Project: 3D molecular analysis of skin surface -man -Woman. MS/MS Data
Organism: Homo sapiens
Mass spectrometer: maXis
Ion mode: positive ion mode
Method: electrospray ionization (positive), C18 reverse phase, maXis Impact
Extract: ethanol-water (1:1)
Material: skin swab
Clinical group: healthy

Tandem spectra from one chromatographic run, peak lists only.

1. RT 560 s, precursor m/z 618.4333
129.984 = 20 / 164.922 = 32 / 175.953 = 21 / 297.173 = 19 / 579.258 = 53 / 614.484 = 20 / 614.696 = 18 / 616.379 = 19 / 616.874 = 21 / 618.427 = 100

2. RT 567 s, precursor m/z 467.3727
112.054 = 10 / 129.986 = 10 / 147.129 = 10 / 173.092 = 12 / 296.930 = 12 / 357.411 = 10 / 465.165 = 10 / 465.198 = 11 / 465.359 = 9 / 467.374 = 100

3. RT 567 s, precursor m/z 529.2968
135.010 = 70 / 142.937 = 70 / 173.079 = 83 / 211.208 = 83 / 317.069 = 65 / 361.100 = 65 / 511.272 = 81 / 526.809 = 78 / 527.285 = 100 / 527.428 = 62

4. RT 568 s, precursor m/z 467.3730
92.904 = 4 / 131.918 = 6 / 261.725 = 7 / 261.867 = 6 / 303.943 = 4 / 313.045 = 4 / 337.276 = 5 / 464.284 = 4 / 465.374 = 4 / 467.370 = 100

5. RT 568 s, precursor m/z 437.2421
134.018 = 19 / 135.006 = 21 / 270.979 = 22 / 351.230 = 18 / 371.177 = 22 / 434.223 = 29 / 435.228 = 42 / 435.331 = 20 / 435.368 = 23 / 437.238 = 100

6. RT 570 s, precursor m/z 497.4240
257.106 = 71 / 270.249 = 85 / 409.136 = 60 / 410.385 = 68 / 426.950 = 63 / 444.892 = 61 / 455.321 = 66 / 460.810 = 69 / 463.270 = 100 / 478.477 = 81

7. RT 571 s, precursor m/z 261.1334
130.102 = 7 / 212.184 = 1 / 223.112 = 3 / 226.032 = 10 / 259.112 = 16 / 261.130 = 100

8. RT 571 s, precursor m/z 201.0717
130.070 = 36 / 135.005 = 34 / 147.088 = 31 / 158.973 = 26 / 169.083 = 30 / 173.121 = 34 / 187.153 = 32 / 188.124 = 33 / 199.122 = 52 / 201.072 = 100

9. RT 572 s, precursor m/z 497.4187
121.013 = 22 / 135.001 = 25 / 226.949 = 46 / 250.256 = 23 / 283.183 = 27 / 362.937 = 23 / 395.168 = 25 / 455.311 = 25 / 495.281 = 25 / 497.413 = 100

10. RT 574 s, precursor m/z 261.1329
128.004 = 8 / 142.928 = 11 / 155.963 = 3 / 217.901 = 11 / 218.054 = 8 / 219.131 = 4 / 228.143 = 4 / 259.085 = 8 / 259.114 = 8 / 261.130 = 100

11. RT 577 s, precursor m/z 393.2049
135.001 = 67 / 244.030 = 84 / 258.890 = 86 / 310.143 = 76 / 371.828 = 92 / 375.209 = 73 / 390.183 = 67 / 391.107 = 100 / 391.150 = 86 / 391.203 = 88

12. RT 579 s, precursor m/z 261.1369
145.082 = 57 / 166.950 = 66 / 205.083 = 60 / 237.158 = 100 / 239.813 = 98 / 259.088 = 79 / 259.119 = 85

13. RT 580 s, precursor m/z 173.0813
74.998 = 10 / 104.907 = 12 / 113.994 = 6 / 145.087 = 11 / 149.040 = 8 / 156.065 = 14 / 159.103 = 11 / 161.212 = 5 / 171.064 = 7 / 173.077 = 100

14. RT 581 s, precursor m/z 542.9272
142.935 = 47 / 238.257 = 47 / 250.252 = 82 / 264.267 = 56 / 270.975 = 54 / 474.936 = 55 / 522.480 = 100 / 523.483 = 73 / 540.325 = 53 / 540.422 = 48

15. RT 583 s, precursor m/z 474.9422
135.001 = 48 / 190.935 = 24 / 248.738 = 39 / 270.979 = 56 / 271.083 = 30 / 314.208 = 28 / 407.966 = 30 / 408.102 = 27 / 473.233 = 24 / 473.349 = 100

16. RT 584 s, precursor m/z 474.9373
135.003 = 42 / 158.950 = 23 / 249.149 = 24 / 270.974 = 100 / 279.983 = 22 / 294.933 = 41 / 295.700 = 22 / 406.949 = 44 / 471.922 = 22 / 473.343 = 39

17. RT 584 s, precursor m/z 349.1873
160.132 = 20 / 289.883 = 23 / 309.169 = 20 / 321.321 = 20 / 324.895 = 21 / 346.338 = 22 / 346.409 = 21 / 347.147 = 18 / 347.182 = 22 / 349.184 = 100

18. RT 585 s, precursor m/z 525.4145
156.952 = 5 / 202.102 = 5 / 252.984 = 4 / 265.960 = 4 / 461.478 = 5 / 481.206 = 4 / 522.590 = 5 / 523.250 = 5 / 523.332 = 5 / 525.411 = 100

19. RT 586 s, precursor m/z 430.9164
167.006 = 26 / 226.951 = 100 / 277.030 = 30 / 294.923 = 25 / 297.101 = 37 / 331.261 = 31 / 338.201 = 27 / 362.928 = 39 / 428.304 = 30 / 429.313 = 58

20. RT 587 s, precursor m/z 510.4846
142.938 = 100 / 144.948 = 17 / 233.185 = 19 / 249.790 = 18 / 265.960 = 16 / 275.334 = 17 / 327.199 = 16 / 507.323 = 20 / 507.816 = 19 / 508.862 = 22

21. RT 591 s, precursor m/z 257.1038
120.024 = 50 / 185.122 = 100 / 195.085 = 96 / 197.103 = 98 / 239.158 = 100 / 255.176 = 72

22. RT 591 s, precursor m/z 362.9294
158.968 = 15 / 226.952 = 100 / 361.047 = 16 / 361.100 = 14 / 361.107 = 14 / 361.122 = 25 / 361.149 = 27 / 361.159 = 25 / 361.173 = 22 / 361.233 = 16

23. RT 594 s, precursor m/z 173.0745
81.059 = 100 / 112.079 = 67 / 115.923 = 54 / 130.962 = 54 / 131.071 = 66 / 153.091 = 67 / 156.070 = 97 / 158.972 = 73 / 159.093 = 75 / 160.107 = 75

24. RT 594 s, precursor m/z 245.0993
107.965 = 22 / 134.999 = 20 / 217.094 = 22 / 217.981 = 6 / 243.039 = 21 / 243.080 = 26 / 245.099 = 100

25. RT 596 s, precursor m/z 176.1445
130.061 = 37 / 131.842 = 37 / 134.094 = 27 / 135.179 = 11 / 147.086 = 23 / 160.114 = 28 / 161.114 = 27 / 174.076 = 11 / 176.145 = 100

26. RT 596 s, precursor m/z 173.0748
146.079 = 4 / 158.101 = 5 / 159.093 = 8 / 164.950 = 7 / 173.077 = 100

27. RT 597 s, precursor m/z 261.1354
123.934 = 49 / 138.101 = 100 / 138.162 = 24 / 210.766 = 70 / 259.080 = 48 / 259.121 = 61 / 259.191 = 58

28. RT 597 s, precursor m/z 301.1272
133.978 = 25 / 147.006 = 26 / 160.893 = 21 / 165.029 = 19 / 252.886 = 20 / 262.067 = 19 / 282.155 = 23 / 282.279 = 28 / 299.185 = 21 / 301.127 = 100

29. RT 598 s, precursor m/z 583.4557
135.001 = 23 / 166.922 = 27 / 226.949 = 26 / 315.002 = 38 / 430.924 = 24 / 451.918 = 28 / 514.002 = 24 / 518.964 = 38 / 563.307 = 26 / 583.458 = 100

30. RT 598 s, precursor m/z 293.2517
99.097 = 36 / 136.006 = 31 / 141.109 = 32 / 158.960 = 55 / 160.131 = 100 / 161.136 = 66 / 226.954 = 65 / 227.960 = 36 / 274.110 = 32 / 291.132 = 32

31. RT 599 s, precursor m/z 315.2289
126.061 = 10 / 128.006 = 5 / 245.110 = 8 / 268.257 = 5 / 296.303 = 6 / 313.207 = 5 / 313.331 = 9 / 313.362 = 9 / 315.227 = 100

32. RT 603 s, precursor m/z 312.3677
127.148 = 100 / 149.062 = 73 / 214.070 = 77 / 214.837 = 88 / 216.023 = 96 / 219.872 = 100 / 227.120 = 92 / 251.875 = 92 / 269.060 = 77 / 310.137 = 77

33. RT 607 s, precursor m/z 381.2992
129.986 = 32 / 132.987 = 33 / 136.006 = 27 / 246.117 = 39 / 314.028 = 28 / 327.026 = 39 / 379.218 = 44 / 379.272 = 38 / 379.388 = 27 / 381.300 = 100

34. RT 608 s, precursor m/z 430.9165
127.085 = 21 / 158.963 = 21 / 171.793 = 23 / 179.069 = 22 / 206.217 = 23 / 226.951 = 100 / 362.929 = 28 / 428.292 = 25 / 429.226 = 22 / 429.319 = 31

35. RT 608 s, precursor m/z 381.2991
147.064 = 29 / 243.953 = 36 / 378.331 = 24 / 378.718 = 39 / 379.354 = 22 / 381.299 = 100
